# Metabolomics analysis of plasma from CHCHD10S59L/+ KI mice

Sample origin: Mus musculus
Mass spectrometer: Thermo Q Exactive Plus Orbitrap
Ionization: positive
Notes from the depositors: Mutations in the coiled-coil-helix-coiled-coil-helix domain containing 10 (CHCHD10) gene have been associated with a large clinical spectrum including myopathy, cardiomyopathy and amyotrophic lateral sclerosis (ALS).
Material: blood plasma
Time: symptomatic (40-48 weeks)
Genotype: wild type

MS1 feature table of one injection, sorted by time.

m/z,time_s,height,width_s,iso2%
112.076,984,5.4e5,3,-
151.097,984,3.6e5,13,-
357.028,984,2.9e5,6,-
261.118,984,2.6e5,4,-
662.740,984,2.5e5,3,-
259.109,985,6.9e5,2,-
553.170,985,5.8e5,3,-
98.985,985,3.8e5,3,-
125.987,985,3.4e5,26,-
342.063,985,3.0e5,6,-
86.097,985,2.4e5,2,-
184.074,985,8.6e5,5,-
125.000,985,7.6e5,3,-
534.188,985,5.9e5,3,-
158.154,985,5.3e5,383,-
794.301,985,4.2e5,3,-
405.636,985,3.8e5,4,-
195.123,985,3.3e5,430,-
150.128,985,3.2e5,279,-
58.066,985,2.7e5,5,-
526.199,985,4.7e5,2,-
120.102,985,3.6e5,18,-
149.024,985,3.5e5,23,-
296.067,985,1.8e6,6,-
136.112,985,3.8e5,496,-
61.041,986,6.1e5,3,-
83.061,986,1.2e6,3,-
98.985,987,3.7e5,2,-
124.087,987,3.2e5,43,-
114.092,987,5.8e5,186,-
102.092,987,3.7e5,14,-
359.661,987,3.3e5,3,-
104.071,987,2.7e5,11,-
154.134,988,7.8e5,5,-
102.092,996,3.2e5,17,-
104.071,999,2.6e5,13,-
120.102,1000,2.7e5,2,-
74.061,1002,5.3e5,39,-
125.987,1006,3.2e5,48,-
60.045,1009,4.9e5,36,-
102.092,1013,3.2e5,12,-
149.024,1013,3.1e5,18,-
104.071,1016,2.4e5,14,-
124.087,1018,2.6e5,18,-
175.145,1020,5.5e5,7,-
102.092,1028,3.2e5,7,-
60.045,1037,4.7e5,18,-
102.092,1039,3.2e5,7,-
368.233,1040,2.4e5,5,-
70.066,1041,3.5e5,81,-
104.108,1042,7.3e5,1,-
74.061,1042,4.9e5,30,-
162.113,1042,2.8e5,1,-
136.112,1047,2.5e5,34,-
83.061,1049,1.1e6,69,-
139.988,1050,2.1e6,1,-
470.813,1050,1.3e6,1,-
162.113,1050,1.3e6,5,-
299.890,1050,1.0e6,1,-
453.786,1050,9.9e5,1,-
490.819,1050,9.2e5,1,51
258.111,1050,8.8e5,3,-
141.984,1050,8.2e5,1,-
291.013,1050,7.7e5,1,-
116.082,1050,5.2e5,3,-
196.145,1050,5.0e5,3,-
114.067,1050,4.5e5,8,-
129.066,1050,3.8e5,5,-
570.714,1050,3.5e5,2,-
111.056,1050,3.3e5,7,-
276.874,1050,3.1e5,1,-
143.082,1050,3.1e5,5,-
467.803,1050,3.0e5,1,-
293.008,1050,3.0e5,1,-
182.129,1050,2.8e5,3,-
124.087,1050,2.7e5,44,-
132.077,1050,2.6e5,5,-
138.055,1050,2.6e5,6,-
488.824,1050,6.8e5,2,-
144.102,1050,5.5e5,6,-
512.823,1050,5.2e5,2,-
81.046,1050,4.0e5,5,-
489.807,1050,4.0e5,2,-
168.113,1050,2.8e5,3,-
113.072,1050,2.6e5,6,-
99.056,1050,2.5e5,6,-
60.045,1051,4.1e5,16,-
471.797,1051,1.8e6,1,-
116.972,1051,7.4e5,1,-
113.964,1051,7.3e5,1,-
301.889,1051,6.4e5,1,-
280.869,1051,6.1e5,1,-
306.893,1051,5.2e5,1,-
469.802,1051,3.8e5,1,-
276.874,1051,3.5e5,3,-
140.952,1051,3.4e5,1,-
118.968,1051,3.0e5,1,-
98.962,1051,2.7e5,2,-
130.967,1051,2.5e5,1,-
139.988,1052,2.1e6,1,40
